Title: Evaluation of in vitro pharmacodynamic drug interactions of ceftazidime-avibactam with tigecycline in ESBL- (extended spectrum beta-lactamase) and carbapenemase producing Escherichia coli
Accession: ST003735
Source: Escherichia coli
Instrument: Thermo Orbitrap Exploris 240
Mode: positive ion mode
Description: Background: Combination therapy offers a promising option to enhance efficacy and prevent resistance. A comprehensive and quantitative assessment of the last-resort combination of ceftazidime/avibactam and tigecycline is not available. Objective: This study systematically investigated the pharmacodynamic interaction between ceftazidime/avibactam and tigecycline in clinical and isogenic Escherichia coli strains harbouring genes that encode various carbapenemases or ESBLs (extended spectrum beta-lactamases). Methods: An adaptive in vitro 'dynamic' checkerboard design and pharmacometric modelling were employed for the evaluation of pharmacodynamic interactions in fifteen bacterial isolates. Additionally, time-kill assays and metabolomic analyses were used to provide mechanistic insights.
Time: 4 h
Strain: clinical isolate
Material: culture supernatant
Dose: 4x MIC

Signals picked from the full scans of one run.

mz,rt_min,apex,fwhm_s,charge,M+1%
607.3077,7.26,8.2e5,5,-,-
447.2445,7.27,3.7e6,6,1,19
571.4168,7.27,3.0e6,7,1,31
692.3601,7.27,1.7e6,7,1,42
489.2549,7.27,8.8e5,18,-,-
74.0599,7.27,5.4e5,31,-,-
469.2263,7.27,4.8e5,7,-,-
329.1816,7.29,4.9e6,7,1,14
69.0697,7.29,1.2e6,4,-,-
260.1603,7.29,1.1e6,6,-,-
251.1136,7.29,1.0e6,7,-,-
189.1168,7.29,7.3e5,6,-,-
351.1635,7.29,6.1e5,6,-,-
404.2266,7.30,3.0e6,6,1,19
219.1378,7.30,1.6e6,5,-,-
527.2817,7.30,1.3e6,21,1,28
594.3598,7.30,1.2e6,5,1,30
795.4712,7.30,1.2e6,5,1,39
420.2003,7.30,1.1e6,6,1,28
305.1129,7.30,9.2e5,6,-,-
302.1708,7.30,8.9e5,20,-,-
285.1013,7.30,8.6e5,8,-,-
360.1542,7.30,5.8e5,7,-,-
763.4810,7.30,5.7e5,4,-,-
228.4175,7.30,5.6e5,19,-,-
276.1340,7.30,5.2e5,5,-,-
849.4427,7.30,5.1e5,5,-,-
452.1902,7.32,5.5e6,6,1,18
272.1967,7.32,4.6e6,6,1,15
626.3498,7.32,3.4e6,6,1,31
613.3658,7.32,2.6e6,6,1,32
357.2129,7.32,1.9e6,11,-,-
498.1382,7.32,1.4e6,4,-,-
304.1687,7.32,1.2e6,6,-,-
174.1316,7.32,8.3e5,6,-,-
291.1548,7.32,6.6e5,6,-,-
685.4228,7.32,5.9e5,5,-,-
549.2638,7.32,4.9e5,11,-,-
478.2865,7.32,4.8e5,6,-,-
383.2408,7.34,8.2e5,7,-,-
303.2024,7.34,6.7e5,6,-,-
468.2812,7.35,1.2e6,9,1,36
173.0919,7.35,1.2e6,6,-,-
385.2190,7.35,9.2e5,6,1,22
175.0898,7.35,8.1e5,6,-,-
373.2079,7.35,7.7e5,6,-,-
274.1759,7.35,7.2e5,10,-,-
199.1075,7.35,5.1e5,12,-,-
358.2082,7.35,4.7e5,10,-,-
283.1261,7.37,2.2e6,6,1,15
410.2030,7.37,1.2e6,5,-,-
331.2085,7.37,1.1e6,6,-,-
471.2555,7.38,2.6e6,13,1,23
197.1283,7.38,2.0e6,6,1,11
526.3229,7.38,1.9e6,10,1,29
500.3549,7.38,1.0e6,6,1,23
242.1497,7.38,9.4e5,6,-,-
225.1232,7.38,7.9e5,7,-,-
506.3331,7.38,7.2e5,6,1,31
347.1710,7.38,6.4e5,5,-,-
353.1817,7.38,5.4e5,8,-,-
330.0595,7.38,5.3e5,5,-,-
102.0548,7.38,4.9e5,70,-,-
493.2375,7.40,1.6e6,6,1,22
404.1788,7.40,7.8e5,5,1,25
154.0861,7.40,5.3e5,17,-,-
401.2867,7.41,2.4e6,6,1,19
183.0842,7.41,1.8e6,3,-,-
454.3019,7.41,1.0e6,14,-,-
373.2805,7.41,9.0e5,19,-,-
452.2132,7.41,6.0e5,6,-,-
475.2392,7.41,5.5e5,7,-,-
460.3125,7.43,5.4e6,5,1,21
312.1526,7.43,2.6e6,5,1,14
299.1000,7.43,2.2e6,5,1,13
371.2285,7.43,2.1e6,5,1,21
502.2865,7.43,6.8e5,5,-,-
570.3240,7.43,4.9e5,5,-,-
509.2113,7.44,3.8e6,5,1,20
581.3284,7.44,3.4e6,4,1,32
376.1265,7.44,2.8e6,5,-,-
338.1706,7.44,2.5e6,6,1,23
489.3025,7.44,1.5e6,4,1,25
143.0813,7.44,1.2e6,7,-,-
271.1529,7.44,1.2e6,4,-,-
435.2710,7.44,9.2e5,6,-,-
367.2167,7.44,8.9e5,5,-,-
438.1745,7.44,8.8e5,4,-,-
565.2373,7.44,8.7e5,4,-,-
396.1639,7.44,8.4e5,5,-,-
629.3283,7.44,6.9e5,4,-,-
425.1793,7.44,6.6e5,5,-,-
650.2898,7.44,6.1e5,6,1,23
367.1374,7.44,6.1e5,5,-,-
498.2681,7.44,5.5e5,5,-,-
201.1232,7.46,4.3e6,7,1,9
452.1901,7.46,2.7e6,6,1,19
219.1374,7.46,1.1e6,4,-,-
285.1012,7.46,7.8e5,6,-,-
293.1626,7.46,6.8e5,5,-,-
275.1386,7.46,5.3e5,5,-,-
622.1642,7.47,3.7e6,3,-,-
513.1718,7.47,3.4e6,3,-,-
366.0823,7.47,2.9e6,4,1,10
123.0439,7.47,1.5e6,7,-,-
624.1618,7.47,9.1e5,3,-,-
90.0548,7.47,8.9e5,56,-,-
585.1118,7.47,8.2e5,4,-,-
219.1408,7.47,6.8e5,6,-,-
219.1279,7.47,5.9e5,6,-,-
308.1116,7.47,5.2e5,3,-,-
120.0806,7.49,2.4e6,31,-,-
323.0572,7.49,2.1e6,6,-,-
346.1969,7.49,1.7e6,6,1,18
265.0349,7.49,8.4e5,5,-,-
345.1442,7.50,4.6e6,6,1,21
514.0750,7.50,1.0e6,4,-,-
714.1903,7.50,5.4e5,5,-,-
384.1528,7.50,5.1e5,6,-,-
147.0439,7.52,1.6e6,11,-,-
119.0490,7.52,8.5e5,12,1,15
210.0637,7.52,8.1e5,4,-,-
171.0745,7.52,5.1e5,11,-,-
188.1011,7.54,2.1e6,12,-,-
440.1659,7.54,1.6e6,5,1,15
333.0844,7.54,1.3e6,4,1,15
433.2191,7.54,1.2e6,6,1,23
490.1459,7.54,8.9e5,7,1,23
371.0403,7.54,6.6e5,4,-,-
420.1527,7.55,5.2e6,6,1,20
335.0038,7.55,5.0e6,5,1,11
382.1371,7.55,3.5e6,5,1,15
259.0922,7.55,2.1e6,6,1,9
458.1085,7.55,1.5e6,6,1,25
555.1327,7.55,1.3e6,4,-,-
517.1769,7.55,8.9e5,4,1,30
593.0884,7.55,8.3e5,4,-,-
297.0481,7.55,7.4e5,4,-,-
477.0222,7.55,7.2e5,6,1,15
62.0599,7.55,6.3e5,10,-,-
631.0440,7.55,5.5e5,4,-,-
372.9597,7.57,1.6e6,5,1,13
104.0704,7.58,3.2e6,14,1,6
87.0439,7.58,1.2e6,5,-,-
86.0599,7.58,8.2e5,5,-,-
329.0296,7.58,4.8e5,12,-,-
258.1557,7.60,4.1e6,4,-,-
570.3236,7.60,1.7e6,6,1,23
239.1540,7.60,1.5e6,4,-,-
400.2009,7.60,1.2e6,5,-,-
122.9243,7.60,6.9e5,6,-,-
439.2425,7.60,5.5e5,6,-,-
608.2794,7.60,5.0e5,5,1,27
435.2708,7.61,5.1e6,6,1,23
407.2648,7.61,4.7e6,6,1,25
281.1006,7.61,4.5e6,5,1,10
292.1166,7.61,2.9e6,4,-,-
445.2205,7.61,1.1e6,5,1,20
164.0915,7.61,1.1e6,4,-,-
473.2267,7.61,7.7e5,5,1,21
254.1608,7.61,6.8e5,3,-,-
146.0810,7.61,6.3e5,5,-,-
379.0066,7.61,5.2e5,6,-,-
265.0347,7.63,1.8e6,5,1,10
612.3340,7.64,7.3e5,23,1,34
521.1168,7.64,4.8e5,4,-,-
242.1497,7.66,5.3e6,6,1,12
338.1706,7.66,6.2e5,6,1,21
233.1493,7.67,3.6e6,6,1,11
471.2556,7.67,6.6e5,9,-,-
461.2602,7.67,5.3e5,6,1,30
150.0581,7.69,5.6e6,15,-,-
327.0173,7.69,7.7e5,5,-,-
615.0713,7.69,5.7e5,4,-,-
371.2284,7.69,4.7e5,6,1,23
289.0616,7.70,2.5e6,5,-,-
509.2114,7.70,1.2e6,6,1,22
404.1691,7.70,9.1e5,6,1,22
190.0531,7.70,4.9e5,5,-,-
420.1528,7.72,2.9e6,5,1,18
571.2649,7.72,1.6e6,7,1,33
447.2446,7.72,1.4e6,6,1,21
411.2364,7.72,1.1e6,19,1,17
500.3549,7.72,9.3e5,6,1,22
592.2481,7.72,8.3e5,12,1,34
593.3414,7.72,7.1e5,9,1,31
273.0877,7.72,6.9e5,4,-,-
74.0599,7.72,6.6e5,8,-,-
233.0953,7.72,6.0e5,5,-,-
397.2208,7.72,5.8e5,13,1,20
328.1266,7.73,3.3e6,6,1,14
589.3658,7.73,5.4e5,8,1,34
312.1526,7.73,5.1e5,6,-,-
225.0980,7.75,3.1e6,6,1,11
290.1707,7.75,2.5e6,6,1,10
201.1232,7.75,1.7e6,6,1,15
150.0581,7.77,5.3e6,8,-,-
143.0813,7.77,9.1e5,8,-,-
215.1267,7.77,8.2e5,6,-,-
173.0919,7.77,5.5e5,7,-,-
277.0849,7.78,7.9e5,6,-,-
221.0952,7.80,5.3e6,5,1,7
117.0741,7.80,2.8e6,4,-,-
272.1966,7.80,1.8e6,6,1,14
199.1075,7.80,1.8e6,6,-,-
555.3856,7.80,1.7e6,12,1,29
554.2923,7.80,9.5e5,11,1,29
300.2027,7.80,5.3e5,7,1,20
259.1530,7.81,8.0e5,5,-,-
150.0581,7.83,5.2e6,16,-,-
284.1004,7.83,3.5e6,5,1,11
246.1446,7.83,1.4e6,6,-,-
268.1266,7.83,1.1e6,4,-,-
129.1021,7.83,7.7e5,5,-,-
157.0970,7.83,6.8e5,6,-,-
570.3237,7.84,3.9e6,9,1,29
436.2162,7.84,3.3e6,6,1,19
341.1817,7.84,1.7e6,6,1,15
608.2796,7.84,7.8e5,7,1,31
379.1375,7.84,7.2e5,6,-,-
424.2074,7.84,5.6e5,6,1,27
116.0679,7.84,5.0e5,24,-,-
230.1497,7.86,4.3e6,5,1,10
359.2649,7.86,4.0e6,14,1,20
303.2023,7.86,7.9e5,20,1,15
271.1529,7.86,6.0e5,5,-,-
366.2132,7.87,3.7e6,25,1,19
521.2478,7.87,1.5e6,7,1,23
214.1265,7.87,1.2e6,12,-,-
227.6546,7.87,6.9e5,21,-,-
302.1707,7.87,6.4e5,6,-,-
572.3285,7.89,6.4e5,7,1,27
778.4077,7.89,6.4e5,14,1,58
398.1684,7.90,4.7e6,6,1,18
546.3125,7.92,1.1e6,5,1,25
213.1595,7.92,7.1e5,6,-,-
719.4170,7.92,6.5e5,5,1,35
550.3339,7.92,4.7e5,8,1,42
405.2128,7.93,4.3e6,12,1,22
454.3018,7.93,2.7e6,12,1,25
732.4851,7.93,4.8e5,6,1,44
598.3299,7.96,1.3e6,9,1,28
320.1812,7.96,8.0e5,11,1,15
364.1975,7.96,8.0e5,8,1,19
387.2710,7.96,6.9e5,6,-,-
674.3493,7.96,6.8e5,8,1,37
357.2128,7.98,2.9e6,9,1,18
120.0806,7.98,2.1e6,15,-,-
535.2502,7.98,1.8e6,6,1,26
879.4551,7.98,1.4e6,9,1,46
328.1265,7.98,1.2e6,4,-,-
336.1585,7.98,9.4e5,7,-,-
206.1021,7.98,6.5e5,5,-,-
573.2060,7.98,5.2e5,6,-,-
279.1370,7.99,4.9e6,5,1,12
261.1442,7.99,4.9e6,5,1,10
290.1707,7.99,3.7e6,4,1,13
277.1179,7.99,2.2e6,5,1,20
175.1075,7.99,1.8e6,7,1,9
447.2445,7.99,8.2e5,4,1,24
229.1180,7.99,7.6e5,7,-,-
346.1968,7.99,6.6e5,4,-,-
90.0548,7.99,6.6e5,12,-,-
129.1020,7.99,5.3e5,12,-,-
476.2707,7.99,4.8e5,3,-,-
324.1662,7.99,4.8e5,8,1,18
185.0918,8.01,7.7e5,7,-,-
344.1448,8.01,7.4e5,6,-,-
188.1047,8.01,7.4e5,4,-,-
430.1717,8.01,4.7e5,8,1,26
285.0466,8.04,9.4e5,10,-,-
711.0685,8.04,5.7e5,10,-,-
283.0496,8.04,5.1e5,10,-,-
267.1007,8.04,4.8e5,11,1,18
130.0496,8.06,1.4e6,5,-,-
338.0498,8.06,9.7e5,11,-,-
340.0469,8.06,8.7e5,10,-,-
713.0656,8.06,6.5e5,10,-,-
715.0626,8.06,6.5e5,10,1,21
179.0403,8.06,5.0e5,11,-,-
287.0437,8.06,4.9e5,10,-,-
336.0528,8.06,4.8e5,10,-,-
177.0433,8.06,4.8e5,11,-,-
150.0581,8.07,2.8e6,5,-,-
74.0599,8.07,6.7e5,11,-,-
305.1340,8.10,2.0e6,6,1,15
150.0581,8.12,2.9e6,6,-,-
263.1386,8.12,2.6e6,11,-,-
277.0849,8.12,1.7e6,6,1,10
424.2075,8.12,6.2e5,6,1,19
247.1109,8.12,4.7e5,11,-,-
185.0919,8.13,7.3e5,7,1,10
265.1544,8.15,6.6e5,17,-,-
281.1492,8.15,4.9e5,9,1,15
447.2444,8.15,4.8e5,7,-,-
72.0806,8.16,4.4e6,7,-,-
344.1812,8.16,3.0e6,7,1,15
279.1371,8.16,2.7e6,6,-,-
225.1231,8.16,7.7e5,12,1,12
120.0653,8.16,6.6e5,6,-,-
267.1084,8.16,5.6e5,6,-,-
227.1388,8.16,5.2e5,40,-,-
189.1231,8.18,4.1e6,3,-,-
186.1235,8.18,3.9e6,5,1,8
269.1605,8.18,3.3e6,6,1,13
257.1493,8.18,2.7e6,10,1,11
130.0497,8.18,2.5e6,7,-,-
211.1439,8.18,8.8e5,12,-,-
401.2867,8.18,8.6e5,5,1,20
169.0970,8.18,8.3e5,7,-,-
531.2764,8.18,7.6e5,6,-,-
291.1335,8.18,7.2e5,11,1,19
241.1544,8.18,6.7e5,13,-,-
239.1388,8.18,6.4e5,11,-,-
148.0603,8.18,6.2e5,8,-,-
197.1283,8.18,5.5e5,11,1,13
244.1370,8.18,5.4e5,9,-,-
253.1180,8.18,5.3e5,6,1,14
291.0972,8.18,4.7e5,4,-,-
118.0861,8.19,4.9e6,6,-,-
171.0763,8.19,5.7e5,7,-,-
265.1155,8.21,6.9e5,5,-,-
174.0135,8.23,5.1e6,4,1,5
252.9668,8.23,2.3e6,4,-,-
242.0008,8.23,9.1e5,5,-,-
320.9541,8.23,6.8e5,5,-,-
188.0292,8.23,4.7e5,5,-,-
546.8301,8.24,2.6e6,9,-,-
309.9881,8.24,2.3e6,5,1,5
614.8173,8.24,2.2e6,9,1,8
682.8043,8.24,1.7e6,8,1,12
548.8270,8.24,1.6e6,9,1,7
750.7916,8.24,1.3e6,8,-,-
388.9416,8.24,6.4e5,5,-,-
377.9755,8.24,5.9e5,5,-,-
445.9628,8.24,5.9e5,6,-,-
513.9502,8.24,5.4e5,4,-,-
886.7662,8.24,5.0e5,6,-,-
456.9287,8.24,4.8e5,5,-,-
624.8460,8.26,5.3e6,7,1,9
702.8619,8.26,4.3e6,6,1,11
692.8331,8.26,4.0e6,7,1,12
760.8203,8.26,2.9e6,6,1,13
770.8491,8.26,2.7e6,6,1,12
294.9385,8.26,2.3e6,7,1,5
828.8076,8.26,1.9e6,6,1,20
838.8362,8.26,1.6e6,6,1,16
72.0806,8.26,1.6e6,3,-,-
176.0655,8.26,1.5e6,9,1,9
296.0089,8.26,1.1e6,8,-,-
818.7788,8.26,9.4e5,6,1,17
896.7945,8.26,6.4e5,6,1,27
194.0219,8.26,4.9e5,8,-,-
160.0342,8.27,2.7e6,9,-,-
298.0245,8.27,5.4e5,8,-,-
162.0499,8.29,1.3e6,8,1,6
210.0499,8.29,5.1e5,9,-,-
312.0401,8.30,5.9e5,7,-,-
226.9570,8.30,4.9e5,6,-,-
335.0609,8.30,4.8e5,6,-,-
284.9097,8.32,7.5e5,9,-,-
410.8557,8.33,4.4e6,10,1,5
478.8430,8.33,2.9e6,10,-,-
480.8398,8.33,2.0e6,10,-,-
342.8683,8.33,1.9e6,6,-,-
344.8654,8.33,1.4e6,6,-,-
606.7855,8.33,1.2e6,6,-,-
604.7886,8.33,1.1e6,6,-,-
674.7726,8.33,8.6e5,10,-,-
672.7758,8.33,8.3e5,9,-,-
742.7601,8.33,6.3e5,9,-,-
662.7470,8.33,6.0e5,6,-,-
732.7311,8.33,5.6e5,5,-,-
414.8498,8.33,4.8e5,10,-,-
400.8269,8.35,2.5e6,6,-,-
402.8240,8.35,2.5e6,6,1,4
208.8907,8.35,1.9e6,7,-,-
468.8142,8.35,1.5e6,6,-,-
470.8112,8.35,1.5e6,5,-,-
536.8014,8.35,1.4e6,6,-,-
538.7984,8.35,1.3e6,6,-,-
460.7826,8.35,1.3e6,6,-,-
528.7698,8.35,1.1e6,5,-,-
423.2686,8.35,1.1e6,5,1,16
445.2505,8.35,1.0e6,4,-,-
526.7726,8.35,9.7e5,6,-,-
327.0899,8.35,9.1e5,10,1,13
332.8396,8.35,8.3e5,7,-,-
586.7281,8.35,8.0e5,6,-,-
596.7567,8.35,7.7e5,5,-,-
334.8366,8.35,7.2e5,7,-,-
479.2347,8.35,7.1e5,5,-,-
664.7441,8.35,6.7e5,5,-,-
462.7795,8.35,6.4e5,6,-,-
457.2528,8.35,6.2e5,5,-,-
594.7598,8.35,6.2e5,5,-,-
654.7153,8.35,6.0e5,5,-,-
530.7666,8.35,5.4e5,6,-,-
395.0774,8.35,5.2e5,7,-,-
584.7310,8.35,5.1e5,5,-,-
